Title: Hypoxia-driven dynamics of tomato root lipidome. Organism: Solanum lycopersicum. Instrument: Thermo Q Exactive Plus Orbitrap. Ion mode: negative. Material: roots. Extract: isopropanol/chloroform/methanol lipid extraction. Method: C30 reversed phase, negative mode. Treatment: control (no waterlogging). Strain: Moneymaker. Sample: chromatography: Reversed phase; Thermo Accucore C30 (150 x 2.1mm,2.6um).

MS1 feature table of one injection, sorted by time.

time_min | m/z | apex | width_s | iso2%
12.38 | 116.886 | 9.2e4 | 37 | -
12.38 | 180.883 | 7.0e4 | 8 | -
12.38 | 228.853 | 6.7e4 | 14 | -
12.38 | 158.892 | 6.4e4 | 13 | -
12.38 | 101.929 | 5.6e4 | 30 | -
12.40 | 750.507 | 1.4e5 | 11 | -
12.40 | 112.988 | 1.4e5 | 40 | -
12.40 | 547.337 | 1.0e5 | 23 | -
12.40 | 693.472 | 6.5e4 | 14 | -
12.40 | 193.931 | 6.0e4 | 42 | -
12.43 | 817.514 | 2.3e5 | 17 | 18
12.43 | 112.946 | 1.4e5 | 17 | -
12.43 | 614.500 | 7.5e4 | 16 | -
12.51 | 465.374 | 3.0e5 | 10 | 10
12.51 | 113.024 | 1.6e5 | 18 | -
12.56 | 975.491 | 9.4e4 | 18 | -
12.56 | 974.491 | 5.6e4 | 18 | -
12.57 | 766.546 | 6.6e4 | 12 | -
12.58 | 113.023 | 1.3e5 | 4 | -
12.60 | 548.340 | 6.5e4 | 8 | -
12.60 | 976.491 | 6.1e4 | 20 | -
12.61 | 757.503 | 5.5e5 | 19 | 14
12.62 | 834.563 | 7.1e4 | 15 | -
12.63 | 754.503 | 1.1e5 | 8 | -
12.63 | 112.998 | 5.6e4 | 17 | -
12.65 | 826.643 | 1.1e5 | 17 | -
12.66 | 768.520 | 5.5e4 | 14 | -
12.67 | 145.049 | 3.0e5 | 12 | -
12.71 | 537.432 | 1.2e5 | 9 | -
12.71 | 661.441 | 8.1e4 | 9 | -
12.71 | 947.594 | 6.0e4 | 7 | -
12.73 | 742.548 | 5.0e5 | 8 | 10
12.73 | 146.922 | 3.5e5 | 82 | -
12.73 | 889.530 | 7.3e4 | 8 | -
12.73 | 791.531 | 7.1e4 | 10 | -
12.73 | 719.488 | 6.3e4 | 15 | -
12.76 | 959.595 | 4.4e5 | 10 | 24
12.76 | 985.611 | 3.7e5 | 10 | 17
12.76 | 765.516 | 5.6e4 | 9 | -
12.78 | 772.516 | 1.4e5 | 9 | -
12.78 | 585.432 | 7.7e4 | 12 | -
12.78 | 557.378 | 6.5e4 | 11 | -
12.81 | 115.915 | 8.6e4 | 12 | -
12.81 | 486.417 | 7.1e4 | 10 | -
12.81 | 127.039 | 6.8e4 | 35 | -
12.81 | 951.234 | 6.8e4 | 9 | -
12.84 | 100.925 | 4.0e5 | 9 | -
12.84 | 112.945 | 1.6e5 | 19 | -
12.84 | 173.925 | 1.2e5 | 20 | -
12.84 | 226.978 | 1.1e5 | 16 | -
12.84 | 597.189 | 9.0e4 | 16 | -
12.86 | 859.535 | 5.1e5 | 11 | 16
12.86 | 117.918 | 5.0e5 | 11 | -
12.86 | 886.536 | 4.0e5 | 11 | 28
12.86 | 758.499 | 2.4e5 | 10 | -
12.86 | 840.546 | 2.1e5 | 11 | -
12.86 | 726.552 | 1.5e5 | 10 | -
12.86 | 115.961 | 8.7e4 | 25 | -
12.86 | 160.892 | 8.5e4 | 14 | -
12.86 | 437.206 | 8.0e4 | 14 | -
12.86 | 116.931 | 7.6e4 | 19 | -
12.86 | 159.041 | 7.6e4 | 26 | -
12.86 | 814.524 | 7.5e4 | 8 | -
12.86 | 695.466 | 7.2e4 | 11 | -
12.86 | 116.924 | 6.9e4 | 6 | -
12.86 | 116.886 | 6.5e4 | 19 | -
12.86 | 119.923 | 6.2e4 | 13 | -
12.86 | 206.972 | 6.0e4 | 17 | -
12.86 | 190.921 | 5.6e4 | 16 | -
12.89 | 118.923 | 5.6e5 | 13 | -
12.89 | 112.980 | 1.6e5 | 19 | -
12.89 | 102.931 | 1.6e5 | 14 | -
12.89 | 767.532 | 1.4e5 | 10 | -
12.89 | 814.561 | 1.4e5 | 11 | -
12.89 | 303.899 | 1.3e5 | 14 | -
12.89 | 210.916 | 7.8e4 | 16 | -
12.89 | 112.990 | 6.1e4 | 24 | -
12.92 | 114.933 | 5.5e5 | 18 | -
12.92 | 199.850 | 1.7e5 | 13 | -
12.92 | 117.924 | 1.7e5 | 16 | -
12.92 | 571.394 | 1.3e5 | 11 | -
12.92 | 342.855 | 1.2e5 | 14 | -
12.92 | 115.915 | 1.1e5 | 19 | -
12.92 | 128.927 | 1.1e5 | 14 | -
12.92 | 228.905 | 8.2e4 | 18 | -
12.92 | 180.973 | 7.7e4 | 19 | -
12.92 | 158.965 | 6.0e4 | 22 | -
12.92 | 144.916 | 5.5e4 | 11 | -
12.94 | 158.968 | 1.5e5 | 19 | -
12.94 | 213.910 | 1.3e5 | 20 | -
12.94 | 325.059 | 1.1e5 | 8 | -
12.94 | 341.857 | 1.1e5 | 16 | -
12.94 | 158.968 | 1.0e5 | 19 | -
12.94 | 274.896 | 9.1e4 | 10 | -
12.94 | 335.856 | 7.6e4 | 14 | -
12.94 | 176.912 | 6.5e4 | 10 | -
12.94 | 115.941 | 6.4e4 | 16 | -
12.94 | 160.935 | 5.7e4 | 14 | -
12.97 | 259.901 | 3.4e5 | 11 | -
12.97 | 643.179 | 2.3e5 | 13 | -
12.97 | 201.858 | 2.0e5 | 13 | -
12.97 | 256.906 | 1.5e5 | 11 | -
12.97 | 336.856 | 1.2e5 | 16 | -
12.97 | 334.855 | 1.1e5 | 13 | -
12.97 | 198.864 | 1.1e5 | 11 | -
12.97 | 333.856 | 9.0e4 | 13 | -
12.97 | 330.857 | 8.5e4 | 10 | -
12.97 | 260.899 | 7.1e4 | 19 | -
12.97 | 332.855 | 6.4e4 | 10 | -
13.00 | 135.894 | 1.2e5 | 11 | -
13.00 | 951.235 | 1.1e5 | 8 | 83
13.02 | 136.890 | 3.7e5 | 13 | -
13.02 | 146.922 | 3.2e5 | 43 | -
13.02 | 132.899 | 6.4e4 | 14 | -
13.02 | 212.849 | 6.1e4 | 13 | -
13.05 | 845.428 | 1.8e5 | 15 | -
13.07 | 842.428 | 1.2e5 | 16 | 28
13.07 | 830.570 | 8.9e4 | 12 | -
13.10 | 838.434 | 1.1e5 | 14 | -
13.10 | 707.487 | 6.1e4 | 10 | -
13.13 | 561.523 | 1.6e5 | 7 | -
13.13 | 384.263 | 7.9e4 | 44 | -
13.15 | 471.342 | 2.2e5 | 13 | -
13.15 | 577.447 | 1.1e5 | 9 | -
13.15 | 887.438 | 1.0e5 | 16 | -
13.15 | 886.439 | 5.9e4 | 16 | -
13.16 | 852.576 | 5.9e4 | 14 | -
13.18 | 760.558 | 8.2e4 | 8 | -
13.18 | 861.422 | 5.9e4 | 10 | -
13.22 | 722.616 | 5.9e4 | 9 | -
13.24 | 598.506 | 2.5e5 | 13 | -
13.24 | 781.632 | 7.9e4 | 7 | -
13.29 | 753.542 | 3.4e5 | 9 | 15
13.29 | 176.912 | 1.1e5 | 6 | -
13.29 | 666.493 | 9.9e4 | 7 | -
13.31 | 100.925 | 3.2e5 | 21 | -
13.31 | 113.023 | 2.4e5 | 22 | -
13.31 | 112.980 | 1.6e5 | 16 | -
13.31 | 158.968 | 1.1e5 | 18 | -
13.31 | 771.519 | 9.9e4 | 15 | -
13.34 | 231.931 | 2.2e5 | 42 | -
13.34 | 596.490 | 2.0e5 | 14 | -
13.34 | 710.467 | 1.7e5 | 13 | -
13.34 | 664.478 | 1.5e5 | 10 | -
13.39 | 768.518 | 1.2e5 | 15 | -
13.39 | 112.998 | 7.2e4 | 14 | -
13.44 | 824.546 | 6.0e4 | 16 | -
13.47 | 859.535 | 2.1e5 | 9 | 18
13.47 | 835.559 | 8.3e4 | 12 | -
13.47 | 116.924 | 7.8e4 | 6 | -
13.49 | 973.611 | 3.3e5 | 11 | 26
13.49 | 112.980 | 1.8e5 | 20 | -
13.49 | 776.545 | 1.7e5 | 16 | -
13.49 | 162.892 | 1.4e5 | 41 | -
13.49 | 756.563 | 9.5e4 | 6 | -
13.49 | 407.169 | 9.5e4 | 9 | -
13.49 | 146.938 | 7.0e4 | 38 | -
13.49 | 111.007 | 5.5e4 | 82 | -
13.52 | 798.529 | 2.6e5 | 9 | -
13.52 | 644.181 | 1.1e5 | 37 | -
13.52 | 156.894 | 9.3e4 | 37 | -
13.52 | 144.916 | 7.4e4 | 17 | -
13.55 | 142.928 | 5.5e5 | 23 | -
13.55 | 102.931 | 1.7e5 | 38 | -
13.55 | 112.946 | 1.5e5 | 9 | -
13.55 | 113.024 | 1.4e5 | 11 | -
13.55 | 115.880 | 1.2e5 | 24 | -
13.55 | 158.911 | 9.7e4 | 17 | -
13.55 | 261.914 | 7.7e4 | 26 | -
13.55 | 144.929 | 7.6e4 | 10 | -
13.55 | 782.534 | 6.9e4 | 17 | -
13.57 | 112.988 | 1.6e5 | 35 | -
13.57 | 160.990 | 1.1e5 | 35 | -
13.57 | 625.441 | 8.5e4 | 19 | -
13.57 | 164.895 | 6.1e4 | 36 | -
13.60 | 739.541 | 2.5e5 | 14 | -
13.60 | 128.927 | 1.5e5 | 25 | -
13.60 | 571.394 | 1.3e5 | 11 | -
13.60 | 159.038 | 1.2e5 | 8 | -
13.60 | 840.473 | 8.0e4 | 8 | -
13.60 | 599.426 | 5.9e4 | 16 | -
13.60 | 873.550 | 5.7e4 | 10 | -
13.60 | 193.931 | 5.5e4 | 13 | -
13.60 | 484.250 | 5.5e4 | 11 | -
13.63 | 772.514 | 3.2e5 | 16 | 17
13.63 | 158.968 | 1.7e5 | 20 | -
13.63 | 115.923 | 1.1e5 | 22 | -
13.63 | 158.980 | 9.5e4 | 43 | -
13.63 | 786.574 | 8.6e4 | 13 | -
13.63 | 160.892 | 8.5e4 | 43 | -
13.65 | 793.514 | 1.8e5 | 11 | -
13.65 | 112.945 | 1.8e5 | 10 | -
13.65 | 115.879 | 1.6e5 | 18 | -
13.65 | 158.909 | 1.4e5 | 22 | -
13.65 | 737.547 | 1.2e5 | 16 | -
13.65 | 118.931 | 1.2e5 | 25 | -
13.65 | 158.983 | 8.0e4 | 27 | -
13.68 | 145.930 | 4.7e5 | 36 | -
13.68 | 130.928 | 4.3e5 | 37 | -
13.68 | 136.890 | 2.2e5 | 22 | -
